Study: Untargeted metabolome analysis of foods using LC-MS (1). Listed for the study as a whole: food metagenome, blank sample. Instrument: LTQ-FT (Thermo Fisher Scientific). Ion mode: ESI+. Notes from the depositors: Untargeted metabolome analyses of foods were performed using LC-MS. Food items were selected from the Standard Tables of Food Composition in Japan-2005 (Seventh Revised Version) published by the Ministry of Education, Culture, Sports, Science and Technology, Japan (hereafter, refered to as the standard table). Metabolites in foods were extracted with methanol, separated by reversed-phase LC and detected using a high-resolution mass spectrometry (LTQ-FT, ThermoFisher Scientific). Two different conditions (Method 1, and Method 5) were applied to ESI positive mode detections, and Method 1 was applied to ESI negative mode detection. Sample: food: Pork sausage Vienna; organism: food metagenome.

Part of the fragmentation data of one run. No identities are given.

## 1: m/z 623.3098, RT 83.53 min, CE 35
198.762 7
227.092 34
228.130 3
312.213 100
313.221 12
314.326 17
453.175 3
487.069 2
512.311 2
533.776 3
549.461 3
581.120 4
582.424 3
592.714 4
593.334 12
601.312 3
606.559 6
607.415 3

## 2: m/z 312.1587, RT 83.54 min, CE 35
111.898 7
227.037 100
228.036 60

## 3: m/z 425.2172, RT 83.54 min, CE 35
270.325 22
271.339 5
312.269 100
350.364 3
406.301 81
407.313 25

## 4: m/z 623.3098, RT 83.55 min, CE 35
184.128 5
227.147 28
228.037 24
312.196 75
313.135 100
330.213 3
333.243 11
358.097 3
373.134 10
394.750 10
410.997 2
429.319 8
435.825 3
443.964 7
451.294 11
460.403 6
470.564 2
477.083 3
487.327 7
497.683 3
510.560 6
521.425 6
522.949 17
539.342 6
540.552 5
560.491 2
568.276 31
581.316 7
591.467 2
592.315 6
605.877 17
606.732 6

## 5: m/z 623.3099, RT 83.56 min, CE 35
227.051 14
312.177 100
511.771 2
604.392 3
605.319 3
608.384 3

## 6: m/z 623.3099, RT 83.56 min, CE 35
196.943 2
227.066 18
281.027 5
312.178 100
313.301 12
314.286 19
373.429 3
453.249 2
540.579 2
549.164 6
550.485 3
581.525 7
593.502 5
606.668 5
607.277 2

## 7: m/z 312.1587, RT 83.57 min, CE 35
111.977 6
227.056 100
228.057 70

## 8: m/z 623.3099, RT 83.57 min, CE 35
199.236 5
206.129 2
227.177 36
228.234 5
244.125 5
259.208 3
294.171 3
309.203 2
312.281 100
313.231 42
319.720 3
356.360 2
367.963 3
373.310 4
390.308 3
426.335 3
447.476 3
486.503 5
489.708 3
532.994 2
534.966 4
539.277 7
540.473 2
565.332 2
579.951 2
595.138 3
605.386 12
606.577 16

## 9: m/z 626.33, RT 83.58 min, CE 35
197.183 8
202.013 10
212.031 5
227.120 12
263.032 17
312.130 100
313.297 76
314.035 24
327.676 9
381.294 23
515.381 12
580.277 4
582.570 25

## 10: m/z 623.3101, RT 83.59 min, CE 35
227.022 18
228.083 18
229.200 3
312.216 100
313.181 48
337.828 2
438.359 4
467.415 3
485.557 5
507.444 2
509.746 4
510.784 6
511.469 3
521.577 3
534.240 10
538.328 3
539.299 4
605.337 5
606.500 10

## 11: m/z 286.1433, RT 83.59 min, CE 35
134.959 2
201.007 100

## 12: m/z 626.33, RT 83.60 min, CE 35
163.859 3
199.127 4
227.131 11
228.056 4
312.226 100
313.246 43
314.277 11
315.065 7
364.256 4
368.169 2
390.008 2
415.770 2
447.076 3
454.482 3
458.332 4
502.526 3
518.566 4
523.601 4
539.070 3
541.119 3
549.124 2
550.755 6
572.377 3
581.415 7
582.369 5
583.192 3
607.506 16
608.373 15
616.940 4

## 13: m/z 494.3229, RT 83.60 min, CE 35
184.095 13
476.394 100

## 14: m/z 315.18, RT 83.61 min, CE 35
111.952 36
113.050 8
135.090 2
140.045 4
148.959 2
160.986 9
161.986 5
164.123 2
171.102 3
184.983 16
186.210 11
187.065 23
188.054 10
192.096 19
193.161 14
199.002 6
200.118 3
201.050 42
202.061 23
211.114 16
212.118 13
213.099 2
229.001 100
230.122 63
231.124 6
232.081 5
297.305 3

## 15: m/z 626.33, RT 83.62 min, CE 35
228.259 6
312.115 100
313.194 74
314.286 27
315.312 7
328.266 3
370.219 3
399.191 2
403.406 4
407.171 3
438.374 5
488.420 4
539.185 4
566.393 2
567.441 9
584.405 4
591.159 2
599.271 7
608.135 8
608.846 3
611.616 3

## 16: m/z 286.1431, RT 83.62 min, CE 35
135.040 2
201.001 100

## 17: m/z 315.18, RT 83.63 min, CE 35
111.997 35
112.943 11
131.988 2
134.899 5
139.945 2
149.033 2
160.966 12
162.013 5
166.001 2
171.000 3
172.910 3
185.020 15
185.992 9
187.032 24
188.180 15
192.070 36
193.192 28
199.128 8
201.079 75
202.076 34
203.135 2
211.106 22
212.075 18
212.949 3
228.136 5
229.083 100
230.139 61
231.149 10
232.138 7
297.324 3

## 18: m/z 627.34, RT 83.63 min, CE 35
312.301 4
314.218 100
315.231 3
609.315 3

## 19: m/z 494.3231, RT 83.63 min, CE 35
184.055 15
476.422 100

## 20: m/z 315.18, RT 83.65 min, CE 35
107.056 4
111.996 50
112.966 18
131.065 3
134.878 7
135.967 17
144.073 3
149.072 4
160.961 13
161.894 7
170.864 8
171.863 3
173.045 6
178.121 3
184.983 6
185.974 14
187.064 11
188.166 21
192.108 42
193.161 30
201.089 61
202.123 58
203.235 4
211.128 17
212.128 18
227.997 8
229.159 100
230.085 96
232.134 7
258.988 3
286.932 2
297.275 6

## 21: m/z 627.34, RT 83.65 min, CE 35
227.204 4
228.164 3
312.166 16
313.161 15
314.209 100
315.127 2
609.636 2

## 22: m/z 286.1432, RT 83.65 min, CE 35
201.102 100

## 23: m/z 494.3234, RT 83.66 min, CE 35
184.107 16
476.484 100

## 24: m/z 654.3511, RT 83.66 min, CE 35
251.295 15
265.102 14
291.993 6
311.385 9
334.399 9
343.075 9
353.213 27
360.934 18
389.081 19
397.349 9
399.332 10
403.674 8
407.735 12
460.413 9
464.410 9
479.947 8
483.740 12
493.322 27
498.940 14
537.336 12
542.644 26
567.530 16
569.340 8
572.046 14
596.449 11
599.714 24
608.394 22
610.318 6
622.343 27
623.287 6
626.367 20
634.382 24
635.686 100
636.698 20
637.827 18
639.531 8

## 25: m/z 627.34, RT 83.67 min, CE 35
226.993 4
312.184 9
313.204 13
314.226 100
315.282 2
609.602 3

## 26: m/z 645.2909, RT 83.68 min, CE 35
334.151 100

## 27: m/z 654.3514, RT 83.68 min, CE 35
230.012 9
285.238 16
311.294 44
314.200 9
352.669 5
371.283 7
388.323 14
401.084 6
418.322 7
425.361 6
436.450 11
449.363 7
461.553 27
470.535 7
477.215 9
510.186 13
519.486 6
523.985 5
542.512 41
555.921 6
563.756 12
568.345 8
579.201 17
589.384 30
593.167 10
610.568 15
616.213 27
618.282 5
620.234 15
621.153 5
622.147 19
622.768 9
624.185 20
626.496 18
635.653 76
636.679 100

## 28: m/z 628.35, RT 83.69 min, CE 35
314.197 100
315.165 56
585.346 2
609.117 3
610.498 5
611.148 2

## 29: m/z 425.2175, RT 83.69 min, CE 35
265.122 8
283.335 5
312.155 3
313.353 17
314.283 100
367.305 30
368.341 7
408.325 7
409.275 3

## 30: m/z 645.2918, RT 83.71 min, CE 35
334.204 100

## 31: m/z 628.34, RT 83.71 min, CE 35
314.238 100
315.318 81
609.963 8

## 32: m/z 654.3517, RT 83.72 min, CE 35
224.981 6
309.913 6
311.129 7
334.266 4
371.286 4
389.466 14
393.384 14
396.223 7
407.462 4
417.406 26
439.328 15
452.791 6
472.388 6
480.096 3
493.325 7
499.000 28
513.504 34
517.084 13
530.538 12
540.343 15
542.493 11
569.209 9
582.355 6
595.674 15
599.742 12
609.646 3
612.254 19
635.677 91
636.460 100
639.497 4

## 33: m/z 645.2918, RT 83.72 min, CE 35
334.207 25
335.180 40
336.210 100
475.260 2
628.770 2
629.432 5

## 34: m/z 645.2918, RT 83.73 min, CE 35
334.266 100
335.189 98
489.118 5
627.225 3
628.323 5

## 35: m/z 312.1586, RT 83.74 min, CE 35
107.065 2
112.003 50
135.033 8
148.901 4
161.080 17
166.164 3
171.055 5
172.966 5
181.066 2
184.981 5
187.082 20
192.171 32
199.084 4
201.160 96
211.142 16
213.063 2
227.031 18
228.000 51
229.160 100
231.072 4

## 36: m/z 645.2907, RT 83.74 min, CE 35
334.188 100
488.118 2
488.847 5

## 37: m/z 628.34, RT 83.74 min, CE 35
314.186 100
315.257 49
609.481 4

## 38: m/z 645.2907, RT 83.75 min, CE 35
334.197 25
335.366 26
336.219 100
629.098 3

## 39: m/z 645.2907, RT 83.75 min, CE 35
334.181 100
335.217 88
489.828 4
490.572 4

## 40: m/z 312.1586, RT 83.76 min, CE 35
111.979 67
134.962 6
149.018 4
161.072 13
166.078 5
171.058 7
173.016 3
185.202 4
187.128 12
192.165 40
199.201 4
201.063 92
211.060 5
227.066 16
228.108 70
229.018 100
231.272 4
